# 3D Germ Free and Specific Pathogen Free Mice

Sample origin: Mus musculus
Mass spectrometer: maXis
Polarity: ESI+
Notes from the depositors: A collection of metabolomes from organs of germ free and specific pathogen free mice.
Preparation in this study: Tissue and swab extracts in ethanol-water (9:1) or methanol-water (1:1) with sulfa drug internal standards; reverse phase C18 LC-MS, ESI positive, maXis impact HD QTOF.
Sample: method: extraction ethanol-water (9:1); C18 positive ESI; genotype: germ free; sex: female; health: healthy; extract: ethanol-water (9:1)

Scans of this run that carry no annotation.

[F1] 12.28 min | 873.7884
x = { 87.0663,133.1121,148.9595,160.0656,189.0867,195.1348,200.1571,203.1552,215.2043,216.9665,226.9890,262.9854,346.2696,353.1099,365.3327,367.3380,373.2292,375.4062,376.0459,381.2296,395.7506,420.2765,423.3338,487.0663,616.5319,683.0800,714.0690,731.7292,809.7175,817.7647,835.1675,845.2057,867.4576,870.7530,871.9568,873.7994 };
abundance = { 15,15,19,17,17,17,22,16,16,17,17,16,16,15,16,15,16,17,17,19,17,21,16,15,17,15,15,16,15,26,21,15,17,16,20,100 };

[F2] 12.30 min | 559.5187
x = { 89.0069,120.0715,158.9658,170.9701,216.9167,221.0837,222.8607,226.9531,242.2837,242.8521,242.9388,243.0752,258.0992,258.1982,264.7845,270.9824,277.2156,284.8198,312.2932,318.1953,334.2066,360.3025,362.1954,410.0699,416.9132,457.2831,458.2899,489.4594,509.1223,515.2858,515.3219,516.3239,557.4791,557.5375,557.9083,559.5208 };
abundance = { 25,24,19,20,19,18,16,33,20,39,15,18,20,17,23,17,26,16,19,23,16,24,18,16,19,20,18,16,18,21,55,20,16,16,16,100 };

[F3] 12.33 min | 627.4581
x = { 87.0467,186.1255,203.1251,226.9551,233.0099,256.8233,273.1891,294.1986,299.2149,306.1628,314.7826,327.2599,331.1392,347.2467,356.7118,358.1173,365.2168,366.2063,391.1797,398.9832,414.2628,418.9654,420.8759,425.1483,462.3671,528.2126,540.8742,554.3876,610.4286,611.4286,624.5196,624.6297,625.3239,625.3779,625.4547,627.4609 };
abundance = { 26,33,23,50,22,30,26,23,25,23,30,25,24,26,28,23,25,23,24,22,29,23,25,22,29,22,23,43,25,31,24,28,27,36,28,100 };

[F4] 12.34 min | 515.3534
x = { 107.9106,131.1071,132.1059,133.0856,135.0096,150.9332,175.0988,176.0629,217.1261,218.9107,227.1214,263.1954,271.1297,282.9781,289.2349,343.2429,345.2419,378.8080,381.2921,412.2908,442.2196,444.8068,445.8010,449.3040,456.3556,469.3130,469.3549,471.4171,476.9622,495.5737,512.4873,512.7258,513.3826,513.4173,513.5167,515.3584 };
abundance = { 9,9,9,8,14,15,11,10,10,15,12,8,15,12,11,11,10,11,12,12,13,9,11,9,12,12,24,9,9,9,11,10,9,12,20,100 };

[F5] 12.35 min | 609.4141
x = { 107.9659,118.1251,140.9041,162.0515,169.9313,171.0110,200.8658,205.1282,218.9246,239.1296,242.2815,247.0949,263.0397,270.9850,280.1513,282.2749,305.1330,309.3245,310.3162,322.1528,326.3013,329.1622,335.2199,343.2268,349.2003,369.2151,371.1581,382.2733,439.0259,529.0333,541.2652,543.4132,606.3903,607.4040,607.8450,609.4155 };
abundance = { 14,12,16,11,11,14,14,12,12,12,11,12,11,11,12,12,12,13,12,14,11,13,15,12,11,12,12,11,12,11,11,12,28,12,14,100 };

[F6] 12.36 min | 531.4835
x = { 90.9771,119.0733,151.1354,158.9667,176.0807,191.0246,228.0142,237.1204,268.0215,279.0478,283.0000,292.9952,306.8133,317.0426,324.9024,328.1892,329.2452,343.2232,345.2036,357.0597,365.1888,401.1009,408.7731,413.2989,445.8455,473.4115,489.1936,493.0041,494.0508,497.3435,518.6555,529.3076,529.4056,529.4586,529.4998,531.4854 };
abundance = { 21,10,8,14,9,13,11,10,9,9,11,10,10,10,10,10,11,12,12,8,9,11,10,9,10,9,13,10,9,10,10,9,10,13,10,100 };

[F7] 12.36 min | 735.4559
x = { 90.9775,107.9680,119.9839,156.1072,160.9652,184.0722,184.1018,216.9672,226.9544,227.1985,258.1685,266.8447,294.9379,317.0037,342.7799,365.2990,389.3208,417.9350,431.1230,455.3565,463.3105,467.3412,471.1996,535.2007,569.0042,579.8188,620.5452,665.4764,693.4086,698.4586,728.4083,731.4803,732.5667,733.4863,733.5457,735.4509 };
abundance = { 15,19,22,23,18,25,17,17,32,18,22,16,16,29,17,16,15,17,18,17,17,17,17,16,19,17,16,16,16,20,16,16,16,29,24,100 };

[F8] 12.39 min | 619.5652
x = { 91.0043,95.1142,96.9553,101.0919,134.0723,159.0149,186.9612,214.0799,227.0347,233.1566,255.3107,280.3245,287.0720,287.2135,291.3152,375.3991,380.0087,381.1840,399.3362,416.3757,427.3109,482.6927,483.5624,491.4816,497.5519,557.3292,566.7939,571.4753,573.5436,616.7281,616.7719,617.6074,617.6323,617.6919,617.7773,619.5652 };
abundance = { 15,16,17,18,17,16,15,15,21,16,30,17,15,15,15,20,16,16,14,16,13,15,17,14,14,16,19,14,21,15,16,18,15,23,14,100 };

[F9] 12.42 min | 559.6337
x = { 82.9610,136.0351,158.9935,173.0524,184.9265,185.0157,210.9410,216.9711,220.0217,227.0032,235.0321,255.9788,256.9753,265.2213,267.1154,294.0073,312.3658,324.1937,334.0432,341.0229,348.0934,348.2344,355.2291,371.2555,372.3404,374.7611,399.3122,499.5746,515.4200,515.4692,516.4221,516.4582,517.4255,557.5477,557.6013,559.6331 };
abundance = { 13,15,14,15,25,14,15,28,15,14,15,13,15,13,13,17,15,13,17,13,17,18,14,15,13,17,16,14,28,13,12,15,15,14,13,100 };

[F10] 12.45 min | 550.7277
x = { 90.9940,98.0860,120.8868,133.1088,145.0250,149.0385,151.0328,158.0536,160.0670,175.0637,197.7833,208.9380,217.1201,219.1696,239.1323,242.8883,254.2875,264.3263,269.2555,282.3285,343.2734,347.3555,359.1776,393.2246,414.3595,427.2953,445.3291,461.2730,479.3758,504.2617,504.4581,514.4735,547.3918,547.4926,547.5732,550.7277 };
abundance = { 12,13,14,13,14,18,10,11,11,11,13,14,14,13,10,10,13,10,15,15,11,10,10,12,12,14,14,11,16,10,14,11,13,14,15,100 };

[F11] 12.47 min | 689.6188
x = { 133.0105,149.0170,158.9876,161.1153,202.9757,216.9622,218.9582,241.9354,271.0237,283.3220,299.0374,336.3879,354.1922,355.0308,371.3170,374.3110,383.4043,391.2410,411.2663,419.4058,427.8223,469.2799,481.3593,497.0919,515.0925,541.0669,577.4806,578.4800,602.4819,623.1509,634.5574,647.1187,686.5672,687.5736,687.6422,689.6195 };
abundance = { 10,10,10,9,12,14,14,11,9,9,8,10,10,8,8,10,10,9,8,8,8,11,8,11,9,8,26,9,10,9,11,10,12,20,10,100 };

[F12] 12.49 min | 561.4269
x = { 98.0960,153.1514,163.0260,194.0244,209.1711,216.9612,217.0502,249.1718,254.2118,255.0271,279.3239,305.0455,320.2369,327.4024,399.3026,403.2064,413.2602,418.1566,421.3213,433.3045,469.4003,470.4346,482.4894,493.4240,501.4539,515.4095,515.4532,516.4286,519.1021,519.3575,520.3484,524.4789,537.4611,559.4833,559.6183,561.4288 };
abundance = { 10,11,9,10,11,9,8,9,15,9,11,8,10,7,8,10,8,10,8,8,11,8,9,9,9,9,9,12,8,9,9,9,10,54,48,100 };

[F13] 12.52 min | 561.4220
x = { 91.0006,135.0352,185.0146,195.9891,200.9885,206.9708,226.9958,240.8872,241.0507,242.9005,266.0220,269.0069,281.8970,284.8638,291.2763,299.3627,310.3658,337.1599,345.2237,358.2225,382.9861,391.0308,403.6959,413.2665,437.1473,489.5963,515.4153,516.4106,523.5029,545.6150,553.2853,559.2495,559.4825,559.5532,559.6185,561.4238 };
abundance = { 10,14,14,10,12,10,12,13,15,13,13,13,15,11,13,11,12,13,13,11,11,12,11,10,15,13,14,18,12,11,15,12,100,15,55,61 };

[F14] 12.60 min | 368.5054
x = { 85.1212,91.0007,137.1631,142.1483,149.0202,159.1240,163.0273,165.0796,178.1380,183.2287,184.9279,193.0446,199.1889,213.1631,216.1632,226.1765,227.0145,275.2100,281.2986,283.3195,294.1698,299.7712,305.2900,309.2104,323.8097,324.3970,325.3961,326.3978,328.2033,361.9025,365.2307,366.6530 };
abundance = { 25,28,24,22,25,22,26,21,30,20,19,27,20,20,25,31,20,22,25,30,31,20,36,22,30,100,42,29,33,17,17,15 };

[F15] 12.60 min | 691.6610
x = { 90.9969,107.9916,158.9996,216.9701,218.9767,219.1784,221.0602,231.2637,237.1967,238.9759,242.1581,272.9489,289.0503,307.9880,353.2374,443.3732,447.4220,449.1310,467.3704,468.3595,481.0244,492.0133,517.5878,559.5038,563.5836,576.7233,577.4867,579.5099,580.5165,614.4165,646.5721,651.5814,688.8875,689.5190,689.6494,691.6645 };
abundance = { 6,7,7,5,5,5,5,6,6,5,6,5,7,5,5,5,6,5,7,5,5,6,6,6,5,5,6,16,6,5,5,5,5,7,40,100 };

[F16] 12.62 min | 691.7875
x = { 123.0918,159.0190,171.2065,191.1061,204.1432,206.9795,217.0159,217.1707,218.1915,219.0058,261.2353,303.1287,318.9701,372.3179,374.1110,409.4304,412.4896,449.4288,463.0883,466.4445,468.4575,471.3828,478.4845,489.5805,535.5150,554.0210,577.5982,578.6049,578.6953,579.6234,632.2983,686.1487,688.8173,689.7245,689.7797,691.7885 };
abundance = { 5,5,7,5,6,6,5,5,5,7,5,6,5,7,5,5,5,6,6,5,5,6,5,5,5,5,12,8,6,14,5,5,5,10,27,100 };

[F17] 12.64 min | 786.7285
x = { 86.1150,87.0603,111.1379,124.1111,132.0013,147.0061,184.1062,216.9695,255.1288,277.2017,282.3374,285.0179,294.9877,300.3501,323.3682,328.3735,334.8765,371.2289,418.3398,430.3633,451.2946,566.5298,592.6805,599.6082,600.6145,602.6284,610.6866,611.6957,628.7031,648.1964,674.6024,676.5800,724.6087,783.6993,784.7157,786.7262 };
abundance = { 9,15,8,16,8,10,19,8,10,9,8,8,9,9,12,9,8,8,9,8,8,10,11,8,12,9,22,12,22,8,8,8,11,10,21,100 };

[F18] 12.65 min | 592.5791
x = { 82.9621,90.9935,111.1421,163.0211,167.1333,191.0921,201.1501,202.1610,203.1683,203.1910,209.0677,216.1783,262.0789,305.0318,310.3731,329.3227,361.2914,368.3006,387.0175,399.3239,400.9782,425.1743,450.9315,468.0620,496.5691,497.5043,558.2370,563.5479,575.1984,576.4244,576.5422,577.1788,577.5513,589.4901,589.5266,592.5779 };
abundance = { 15,13,13,15,11,11,11,14,15,12,13,13,11,12,11,13,12,11,12,13,14,11,12,13,13,14,10,11,13,12,51,13,18,26,11,100 };

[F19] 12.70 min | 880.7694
x = { 87.0811,96.9422,165.1432,200.1600,203.1609,225.9241,226.9951,229.1869,242.8963,258.7183,300.8363,315.0410,324.1749,339.3388,362.9882,397.2233,411.0146,441.2932,469.3299,501.3763,533.4253,589.4882,606.9095,728.3024,743.7341,744.7284,795.7657,812.7734,813.1438,813.7729,816.6851,822.7755,843.8597,876.7896,877.7695,880.7679 };
abundance = { 22,14,13,26,11,12,18,15,21,15,11,12,19,15,12,15,12,12,16,11,11,12,14,12,16,14,13,100,14,31,13,12,13,27,18,14 };

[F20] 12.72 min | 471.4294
x = { 135.0283,135.9145,162.0476,167.1435,190.9430,213.1729,228.9428,242.8961,267.1608,284.1577,291.8568,301.0334,312.2040,335.2578,343.1997,349.3110,349.3593,363.2244,372.2520,373.2615,375.2306,391.2292,411.1094,425.3633,425.4084,442.4282,467.0100,468.4202,469.4448,469.4886,471.4282 };
abundance = { 13,11,10,16,10,7,6,9,7,14,6,13,12,13,9,10,8,12,9,11,8,12,8,11,9,7,8,8,8,19,100 };

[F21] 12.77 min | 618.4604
x = { 80.9478,82.9415,82.9542,87.9052,105.0323,136.1105,147.0382,181.0930,189.9871,198.0888,216.9291,226.9510,265.8062,282.9426,283.2369,303.0006,349.2331,357.0215,392.9291,428.4765,458.3128,480.3736,481.3021,506.3826,518.1115,552.6027,559.8742,560.4985,561.0319,561.5043,562.5009,573.3622,588.3789,615.4412,615.5714,616.5892 };
abundance = { 12,11,12,13,13,15,11,12,11,12,10,15,12,11,10,13,12,15,11,12,12,11,10,11,12,10,12,100,13,39,15,11,10,11,25,18 };

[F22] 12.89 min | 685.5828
x = { 121.0136,136.0403,191.0793,196.1832,203.1735,217.0928,227.0046,239.1142,241.1154,243.9920,251.0008,273.2368,284.9705,287.7358,289.2283,295.2163,302.0979,312.8942,335.0516,337.0999,337.2313,366.4384,413.3836,415.0709,457.4845,463.2216,560.6217,561.6225,568.9745,603.1273,612.2821,644.1705,682.7256,683.5894,683.7063,685.5828 };
abundance = { 13,14,16,15,12,13,14,12,14,13,11,13,13,13,14,13,19,14,12,16,12,12,18,12,11,12,38,19,14,13,12,13,14,19,23,100 };

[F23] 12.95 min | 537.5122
x = { 107.1090,135.0338,135.0546,149.0078,149.0394,158.1147,198.0314,199.0454,203.1162,208.9948,216.0927,252.3165,264.3242,265.3325,273.8540,278.2521,282.3401,283.3420,284.3558,287.2207,311.3563,334.2305,336.8817,353.8647,355.4072,363.8688,381.9326,426.9502,427.2049,469.4779,481.3724,482.1666,497.1100,497.3627,535.4042,537.5120 };
abundance = { 6,8,7,5,6,5,5,5,4,5,5,5,19,7,5,7,8,5,5,4,5,4,6,6,5,5,5,5,4,4,5,4,7,4,4,100 };

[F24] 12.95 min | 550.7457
x = { 91.0013,133.0176,136.0336,148.9714,158.9959,176.1031,182.9459,189.0898,199.1857,218.1638,221.2047,233.0474,243.9988,273.3427,277.2117,284.2198,285.1926,288.2088,321.1708,321.1993,327.0153,331.2134,343.2978,383.3871,385.2774,386.3044,389.4563,447.3497,448.1953,474.1720,481.3724,482.3718,512.5471,530.4476,547.5616,550.7434 };
abundance = { 15,9,11,13,9,11,9,10,10,9,11,11,8,20,13,13,8,9,11,12,10,12,9,9,8,10,8,9,10,11,10,13,12,10,9,100 };

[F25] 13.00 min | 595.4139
x = { 80.9545,134.1076,158.9817,176.0937,207.0130,226.9973,259.7948,273.2197,279.2096,286.2423,287.0736,303.0083,310.3574,311.3387,324.7497,333.1794,337.0187,338.3777,343.0856,352.8269,409.2697,421.2564,469.0888,473.7936,528.7772,536.3744,537.2568,537.3094,537.4488,538.4567,539.4426,553.4861,577.5181,581.3831,592.5325,593.3506 };
abundance = { 10,11,8,11,10,9,10,8,10,10,9,9,9,9,8,11,10,11,9,11,9,10,9,11,9,9,13,9,100,29,27,10,11,10,14,8 };

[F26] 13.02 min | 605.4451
x = { 149.0565,202.1424,226.9734,233.9414,259.0583,259.1576,275.3102,301.0046,327.2730,343.3839,355.0996,367.3687,371.1927,380.2866,387.0541,413.2569,441.4238,450.3650,472.7557,478.4350,497.5768,503.7642,514.3493,532.3855,537.4471,537.5342,538.4550,539.4614,540.4705,542.3347,561.4113,601.5430,602.6356,603.3923,603.4701,603.6902 };
abundance = { 7,11,8,7,9,12,7,11,8,12,7,7,13,7,9,8,9,7,7,8,7,7,7,8,100,9,31,13,8,7,8,7,8,8,60,9 };

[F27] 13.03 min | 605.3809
x = { 143.0163,167.0229,316.2243,329.1101,340.9608,352.8637,353.3531,363.2224,371.1567,378.1439,390.8466,440.1579,461.3042,513.3118,516.2931,534.2013,535.2493,535.9532,536.7358,537.3926,538.3978,538.4688,539.4049,539.4980,540.3906,543.0266,544.8162,557.4018,562.4065,599.7928,601.4930,602.3922,602.4468,602.9126,603.3032,603.4023 };
abundance = { 8,10,5,6,6,6,4,9,5,6,4,8,7,5,8,4,6,4,11,100,61,7,6,8,6,4,6,8,6,4,4,6,5,11,9,33 };

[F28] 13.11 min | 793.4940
x = { 130.1617,148.9783,164.0036,207.0293,223.1424,247.1642,277.0861,279.0983,280.1587,282.0785,291.2054,337.2766,345.1528,461.2302,476.2759,537.3953,538.3928,539.3950,561.3121,605.5543,611.5966,612.5753,622.3307,641.4183,665.5293,671.3471,680.4427,712.2925,780.9581,783.0148,789.5042,790.5880,790.8441,791.5577,791.8842,793.4842 };
abundance = { 13,15,18,18,15,21,14,15,15,19,14,16,12,12,16,32,20,11,12,14,15,22,11,14,13,15,13,12,18,12,12,24,12,35,14,100 };

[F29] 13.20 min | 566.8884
x = { 90.9776,115.0769,140.0650,147.8249,156.0397,158.9632,162.0510,162.9404,193.2007,224.0240,226.8804,226.9508,226.9822,227.9564,262.2497,282.2692,293.9377,294.9353,295.9450,296.9033,307.8292,310.3104,313.3292,346.7964,358.1338,362.9462,371.1762,378.8636,378.9565,421.1505,449.0652,465.2624,530.3907,563.4258,564.3935,565.2108 };
abundance = { 23,4,6,6,5,62,6,6,6,4,4,100,6,12,5,7,7,11,4,5,5,5,5,4,4,7,6,6,8,4,4,4,5,4,5,4 };
